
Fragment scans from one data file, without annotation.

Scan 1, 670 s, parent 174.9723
118.9656: 24%
132.9817: 6%
174.9723: 100%
